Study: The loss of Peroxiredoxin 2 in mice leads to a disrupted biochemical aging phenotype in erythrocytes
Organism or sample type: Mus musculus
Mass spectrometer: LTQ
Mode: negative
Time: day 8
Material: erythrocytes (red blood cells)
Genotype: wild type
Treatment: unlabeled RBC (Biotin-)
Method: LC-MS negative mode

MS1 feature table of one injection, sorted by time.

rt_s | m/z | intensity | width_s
174 | 310.5 | 2.1e3 | 3
174 | 387.1 | 2.0e3 | 2
174 | 862.3 | 1.9e3 | 3
174 | 498.1 | 1.8e3 | 2
174 | 476.7 | 1.7e3 | 3
174 | 257.3 | 4.4e3 | 3
174 | 206.2 | 3.5e3 | 3
174 | 423.0 | 2.8e3 | 2
174 | 128.2 | 2.3e3 | 7
174 | 437.0 | 2.0e3 | 3
174 | 373.0 | 1.8e3 | 4
174 | 238.1 | 1.8e3 | 2
174 | 843.0 | 1.4e3 | 1
175 | 178.2 | 1.3e4 | 2
175 | 641.9 | 3.4e3 | 3
175 | 298.2 | 1.9e3 | 7
175 | 226.1 | 1.6e3 | 7
175 | 385.0 | 1.5e3 | 4
175 | 294.1 | 1.4e3 | 6
175 | 424.3 | 1.4e3 | 3
175 | 413.3 | 4.1e3 | 2
175 | 275.2 | 2.2e3 | 3
175 | 333.0 | 1.4e3 | 17
176 | 327.3 | 1.4e3 | 5
176 | 559.4 | 6.8e3 | 2
176 | 259.1 | 2.1e3 | 3
176 | 502.5 | 1.7e3 | 3
177 | 338.4 | 2.3e3 | 5
177 | 312.8 | 1.7e3 | 2
177 | 365.5 | 2.5e3 | 3
177 | 333.6 | 1.7e3 | 10
177 | 372.4 | 1.9e3 | 2
177 | 339.0 | 1.5e3 | 11
178 | 311.2 | 2.3e3 | 4
178 | 189.1 | 3.7e3 | 9
179 | 216.1 | 2.0e3 | 3
180 | 225.1 | 2.1e3 | 11
180 | 272.4 | 1.4e3 | 3
180 | 237.1 | 1.8e3 | 8
180 | 262.4 | 1.6e3 | 2
180 | 366.6 | 1.4e3 | 5
181 | 372.9 | 2.0e3 | 5
181 | 272.9 | 1.5e3 | 8
182 | 118.2 | 3.1e3 | 19
182 | 328.4 | 3.1e3 | 6
182 | 268.3 | 1.9e3 | 5
182 | 484.4 | 1.6e3 | 6
182 | 228.9 | 1.0e4 | 11
182 | 356.6 | 2.1e3 | 9
182 | 326.7 | 2.1e3 | 7
182 | 329.3 | 1.6e3 | 3
182 | 106.5 | 1.6e4 | 3
182 | 156.3 | 2.0e3 | 5
182 | 434.4 | 1.9e3 | 4
183 | 250.7 | 4.7e3 | 10
183 | 603.4 | 3.3e3 | 2
183 | 556.0 | 1.8e3 | 3
183 | 244.5 | 2.9e3 | 4
183 | 334.7 | 2.8e3 | 10
183 | 327.1 | 1.5e3 | 2
184 | 311.2 | 6.8e3 | 3
184 | 462.1 | 3.3e3 | 3
184 | 312.4 | 2.9e3 | 9
184 | 250.2 | 2.0e3 | 6
184 | 315.5 | 1.9e3 | 3
184 | 344.6 | 1.4e3 | 6
184 | 202.2 | 4.2e3 | 4
184 | 266.6 | 2.2e3 | 5
184 | 356.8 | 1.7e3 | 9
185 | 228.1 | 7.9e3 | 3
185 | 287.6 | 3.9e3 | 3
185 | 418.2 | 1.6e3 | 6
185 | 570.0 | 1.5e3 | 3
185 | 385.1 | 3.3e3 | 2
186 | 372.1 | 1.4e3 | 2
186 | 203.1 | 2.4e3 | 11
186 | 365.2 | 1.6e3 | 5
186 | 440.5 | 1.5e3 | 4
187 | 144.3 | 4.8e3 | 14
187 | 339.6 | 1.5e3 | 8
187 | 526.8 | 1.4e3 | 3
187 | 411.8 | 1.9e3 | 7
187 | 224.4 | 1.7e3 | 6
187 | 325.8 | 6.3e3 | 4
187 | 302.2 | 2.3e3 | 4
187 | 776.0 | 1.8e3 | 2
188 | 486.0 | 1.4e4 | 3
188 | 303.6 | 1.2e4 | 2
188 | 287.7 | 1.0e4 | 2
188 | 462.2 | 1.0e4 | 2
188 | 289.8 | 8.7e3 | 2
188 | 509.0 | 7.9e3 | 3
188 | 304.9 | 5.4e3 | 2
188 | 511.0 | 5.1e3 | 3
188 | 507.0 | 4.4e3 | 2
188 | 280.1 | 4.2e3 | 3
188 | 773.8 | 2.6e3 | 3
188 | 775.6 | 2.3e3 | 3
188 | 305.6 | 7.9e3 | 2
188 | 327.9 | 4.8e3 | 4
188 | 289.0 | 3.5e3 | 2
188 | 359.2 | 1.5e3 | 1
189 | 647.5 | 4.2e3 | 2
189 | 192.2 | 3.3e3 | 3
189 | 342.3 | 1.6e3 | 4
189 | 337.5 | 1.6e3 | 2
189 | 386.1 | 1.4e3 | 3
189 | 385.1 | 3.3e3 | 2
190 | 301.1 | 2.3e3 | 6
190 | 409.7 | 2.3e3 | 2
190 | 329.0 | 3.1e3 | 12
190 | 315.2 | 1.5e3 | 4
191 | 330.5 | 2.1e3 | 3
191 | 313.2 | 2.0e3 | 4
191 | 309.1 | 1.4e3 | 2
191 | 462.2 | 6.8e3 | 2
191 | 274.7 | 1.7e3 | 4
192 | 350.6 | 1.7e3 | 10
192 | 220.2 | 1.6e3 | 13
192 | 359.0 | 1.5e3 | 2
193 | 316.6 | 3.2e3 | 14
193 | 272.8 | 1.4e3 | 3
193 | 418.5 | 2.3e3 | 6
193 | 338.8 | 1.9e3 | 4
193 | 329.8 | 1.5e3 | 9
194 | 385.1 | 3.8e3 | 2
194 | 467.1 | 2.0e3 | 2
194 | 272.3 | 1.5e3 | 9
194 | 196.1 | 2.6e3 | 13
194 | 400.7 | 2.3e3 | 3
194 | 338.4 | 2.1e3 | 4
194 | 691.5 | 1.8e3 | 2
194 | 345.0 | 1.5e3 | 4
195 | 396.5 | 1.4e3 | 4
195 | 400.2 | 1.9e3 | 9
195 | 616.6 | 1.7e3 | 3
195 | 325.1 | 1.7e3 | 20
196 | 197.1 | 6.6e3 | 5
196 | 156.2 | 2.4e3 | 8
196 | 258.6 | 1.8e3 | 2
196 | 262.3 | 1.5e3 | 5
196 | 202.3 | 4.3e3 | 5
196 | 301.2 | 2.1e3 | 9
196 | 287.0 | 1.8e3 | 5
196 | 302.4 | 1.6e3 | 4
196 | 378.6 | 1.8e3 | 4
197 | 217.1 | 3.4e3 | 5
197 | 240.1 | 2.6e3 | 3
197 | 333.9 | 1.9e3 | 3
197 | 526.2 | 1.9e3 | 3
197 | 273.1 | 1.8e3 | 3
197 | 456.6 | 1.7e3 | 10
197 | 439.9 | 1.7e3 | 7
197 | 324.6 | 1.4e3 | 5
198 | 343.2 | 1.4e3 | 5
198 | 434.7 | 1.7e3 | 7
198 | 263.0 | 1.5e3 | 5
199 | 632.7 | 1.6e3 | 3
199 | 258.4 | 1.5e3 | 5
199 | 611.0 | 1.4e3 | 2
199 | 372.9 | 3.6e3 | 7
199 | 735.5 | 1.8e3 | 3
199 | 326.3 | 1.6e3 | 4
199 | 360.9 | 1.6e3 | 3
199 | 344.7 | 1.5e3 | 2
199 | 394.9 | 1.5e3 | 5
200 | 309.3 | 1.6e3 | 14
200 | 467.5 | 1.5e3 | 5
200 | 429.0 | 1.5e3 | 5
200 | 372.1 | 2.1e3 | 4
200 | 370.8 | 2.0e3 | 9
201 | 472.4 | 1.5e3 | 11
201 | 474.3 | 1.4e3 | 3
201 | 208.1 | 7.4e3 | 2
201 | 512.0 | 1.7e3 | 4
201 | 252.1 | 5.1e3 | 3
201 | 331.1 | 2.9e3 | 4
201 | 272.8 | 2.2e3 | 6
201 | 433.4 | 1.8e3 | 3
201 | 477.2 | 1.4e3 | 7
202 | 142.3 | 4.7e3 | 3
202 | 398.3 | 1.8e3 | 4
202 | 378.6 | 1.5e3 | 2
202 | 358.7 | 1.4e3 | 8
203 | 372.8 | 3.0e3 | 5
203 | 440.2 | 2.3e3 | 5
203 | 413.5 | 1.5e3 | 5
204 | 208.1 | 4.2e3 | 2
204 | 779.5 | 1.8e3 | 3
204 | 417.8 | 1.6e3 | 5
204 | 461.3 | 1.6e3 | 5
204 | 313.2 | 6.0e3 | 2
204 | 332.8 | 1.9e3 | 6
204 | 247.0 | 1.6e3 | 6
204 | 624.3 | 1.5e3 | 4
205 | 268.6 | 1.8e3 | 5
205 | 524.5 | 1.4e3 | 2
205 | 328.3 | 2.9e3 | 17
205 | 517.7 | 1.5e3 | 5
206 | 432.2 | 1.3e4 | 2
206 | 454.3 | 1.6e3 | 2
206 | 237.2 | 1.7e3 | 8
206 | 417.3 | 1.7e3 | 7
206 | 240.2 | 3.3e3 | 5
206 | 273.0 | 2.2e3 | 2
206 | 372.2 | 2.0e3 | 5
206 | 324.7 | 1.6e3 | 6
206 | 532.0 | 1.4e3 | 4
207 | 329.4 | 2.3e3 | 11
207 | 206.2 | 1.9e3 | 25
207 | 154.2 | 4.0e3 | 3
207 | 553.7 | 2.0e3 | 3
207 | 456.1 | 1.7e3 | 10
207 | 479.7 | 1.6e3 | 6
207 | 429.3 | 1.5e3 | 5
208 | 354.7 | 1.4e3 | 7
209 | 525.7 | 1.7e3 | 5
209 | 326.4 | 1.6e3 | 4
209 | 429.0 | 1.4e3 | 8
209 | 339.4 | 1.4e3 | 3
209 | 136.2 | 8.7e3 | 5
209 | 373.0 | 3.5e3 | 4
209 | 192.1 | 2.3e3 | 3
209 | 249.1 | 1.5e3 | 9
210 | 338.6 | 1.9e3 | 5
210 | 340.6 | 1.8e3 | 3
210 | 388.8 | 1.6e3 | 9
210 | 431.2 | 1.8e3 | 5
210 | 315.4 | 1.6e3 | 4
210 | 289.0 | 1.6e3 | 3
210 | 470.6 | 1.5e3 | 2
210 | 484.5 | 1.5e3 | 2
211 | 232.1 | 2.6e3 | 13
211 | 204.3 | 2.3e3 | 4
211 | 259.1 | 2.2e3 | 5
211 | 156.3 | 2.1e3 | 4
211 | 396.7 | 1.5e3 | 2
211 | 374.7 | 1.5e3 | 6
211 | 144.3 | 8.3e3 | 11
211 | 268.3 | 1.8e3 | 7
211 | 502.1 | 1.5e3 | 9
211 | 477.9 | 1.4e3 | 3
211 | 455.5 | 1.4e3 | 5
212 | 250.2 | 1.8e3 | 5
212 | 236.2 | 1.6e3 | 3
212 | 352.9 | 1.4e3 | 2
212 | 441.3 | 3.6e3 | 3
212 | 362.8 | 1.6e3 | 6
213 | 476.1 | 2.9e3 | 2
213 | 953.3 | 2.0e3 | 2
213 | 434.1 | 1.9e3 | 2
213 | 410.8 | 1.8e3 | 3
213 | 530.5 | 1.7e3 | 9
213 | 492.6 | 1.4e3 | 7
213 | 202.3 | 5.2e3 | 3
213 | 365.2 | 2.9e3 | 2
213 | 468.6 | 1.7e3 | 8
213 | 476.9 | 1.7e3 | 4
213 | 446.8 | 1.6e3 | 4
214 | 218.2 | 2.1e3 | 2
214 | 504.2 | 1.7e3 | 4
214 | 442.9 | 1.5e3 | 5
214 | 337.0 | 1.4e3 | 2
214 | 379.0 | 1.4e3 | 15
215 | 221.1 | 4.2e3 | 3
215 | 417.2 | 1.9e3 | 7
215 | 462.7 | 1.9e3 | 5
215 | 374.0 | 2.1e3 | 13
215 | 258.7 | 1.8e3 | 5
216 | 156.2 | 1.9e3 | 10
216 | 261.4 | 1.5e3 | 5
216 | 305.3 | 1.4e3 | 3
216 | 469.2 | 4.5e3 | 3
216 | 456.5 | 2.4e3 | 17
216 | 448.7 | 1.9e3 | 7
216 | 303.4 | 4.2e3 | 3
216 | 304.5 | 1.7e3 | 7
216 | 370.4 | 1.5e3 | 4
216 | 354.6 | 1.4e3 | 4
216 | 340.6 | 1.4e3 | 5
216 | 581.5 | 1.4e3 | 4
217 | 367.3 | 1.8e3 | 6
217 | 487.0 | 1.5e3 | 5
217 | 280.6 | 4.5e3 | 5
217 | 356.7 | 3.6e3 | 16
217 | 344.3 | 2.6e3 | 4
217 | 373.6 | 2.1e3 | 5
217 | 259.0 | 1.8e3 | 4
217 | 510.8 | 1.5e3 | 6
217 | 335.7 | 1.4e3 | 1
218 | 513.0 | 3.1e3 | 2
218 | 300.4 | 2.0e3 | 6
218 | 272.3 | 1.9e3 | 5
218 | 224.1 | 4.2e3 | 2
218 | 386.7 | 2.1e3 | 11
218 | 426.3 | 1.4e3 | 9
218 | 505.9 | 1.4e3 | 4
219 | 524.1 | 2.1e3 | 3
219 | 458.8 | 1.5e3 | 5
219 | 325.2 | 5.3e3 | 2
219 | 328.2 | 2.5e3 | 11
219 | 204.1 | 1.9e3 | 5
219 | 395.8 | 1.6e3 | 3
219 | 393.2 | 1.6e3 | 4
219 | 433.9 | 1.5e3 | 2
220 | 326.9 | 3.0e3 | 10
220 | 343.1 | 1.8e3 | 3
220 | 484.4 | 1.5e3 | 7
220 | 287.1 | 1.6e3 | 10
221 | 267.1 | 2.9e3 | 5
221 | 433.2 | 2.0e3 | 5
221 | 258.2 | 1.5e3 | 10
221 | 312.5 | 5.2e3 | 16
221 | 315.1 | 2.0e3 | 9
221 | 448.3 | 1.4e3 | 2
221 | 434.9 | 1.6e3 | 5
221 | 474.4 | 1.6e3 | 8
221 | 379.9 | 1.4e3 | 4
221 | 398.0 | 1.4e3 | 5
221 | 304.9 | 1.4e3 | 5
222 | 366.5 | 1.6e3 | 7
222 | 517.4 | 1.5e3 | 5
222 | 420.6 | 1.4e3 | 6
222 | 339.3 | 2.1e3 | 7
222 | 309.1 | 1.8e3 | 8
222 | 578.7 | 1.6e3 | 3
222 | 501.7 | 1.5e3 | 5
223 | 448.7 | 1.5e3 | 5
223 | 624.7 | 1.4e3 | 4
223 | 529.6 | 1.4e3 | 3
223 | 328.8 | 3.4e3 | 21
223 | 207.1 | 3.3e3 | 6
223 | 356.3 | 2.8e3 | 1
223 | 266.7 | 2.7e3 | 5
223 | 434.4 | 2.3e3 | 8
223 | 303.1 | 2.1e3 | 2
223 | 480.7 | 1.6e3 | 5
223 | 559.4 | 1.6e3 | 3
223 | 454.4 | 1.5e3 | 2
223 | 402.7 | 1.4e3 | 4
224 | 460.5 | 1.5e3 | 8
224 | 194.3 | 3.4e3 | 10
224 | 364.2 | 3.2e3 | 25
224 | 418.8 | 1.9e3 | 14
224 | 580.8 | 1.7e3 | 4
224 | 342.7 | 1.6e3 | 5
224 | 265.1 | 1.6e3 | 12
224 | 487.7 | 1.4e3 | 6
225 | 363.6 | 1.7e3 | 6
225 | 556.6 | 1.6e3 | 4
225 | 316.8 | 3.7e3 | 5
225 | 329.8 | 2.2e3 | 7
225 | 422.8 | 1.6e3 | 2
225 | 518.9 | 1.5e3 | 4
225 | 531.8 | 1.5e3 | 5
226 | 330.7 | 3.5e3 | 15
226 | 339.0 | 2.1e3 | 3
226 | 252.3 | 1.9e3 | 4
226 | 488.7 | 1.6e3 | 6
226 | 329.0 | 2.4e3 | 3
226 | 298.4 | 2.1e3 | 12
226 | 258.6 | 1.9e3 | 5
226 | 358.1 | 1.4e3 | 5
226 | 327.1 | 2.9e3 | 12
226 | 438.0 | 1.6e3 | 3
227 | 441.5 | 2.1e3 | 2
227 | 373.6 | 2.0e3 | 7
227 | 502.6 | 1.8e3 | 2
227 | 400.2 | 1.8e3 | 4
227 | 387.7 | 1.5e3 | 6
227 | 367.3 | 1.4e3 | 6
227 | 415.4 | 1.4e3 | 7
227 | 358.7 | 1.4e3 | 4
227 | 468.9 | 1.4e3 | 6
227 | 122.4 | 1.5e4 | 4
227 | 301.1 | 6.9e3 | 3
227 | 264.3 | 2.1e3 | 5
227 | 456.1 | 2.0e3 | 10
227 | 500.2 | 1.9e3 | 7
227 | 485.5 | 1.8e3 | 7
227 | 307.0 | 1.7e3 | 7
227 | 378.6 | 1.7e3 | 5
227 | 686.5 | 1.5e3 | 2
227 | 390.0 | 1.4e3 | 4
227 | 524.6 | 1.4e3 | 14
227 | 401.9 | 1.4e3 | 5
227 | 424.9 | 1.4e3 | 7
228 | 267.1 | 3.1e3 | 18
228 | 362.4 | 1.8e3 | 5
228 | 396.3 | 1.5e3 | 5
228 | 346.0 | 1.5e3 | 4
228 | 480.5 | 1.5e3 | 8
228 | 376.1 | 1.5e3 | 3
228 | 443.8 | 1.4e3 | 5
228 | 204.2 | 3.9e3 | 3
228 | 300.4 | 2.2e3 | 10
228 | 348.4 | 1.9e3 | 4
228 | 463.4 | 1.5e3 | 8
229 | 328.2 | 2.6e3 | 4
229 | 344.0 | 2.0e3 | 3
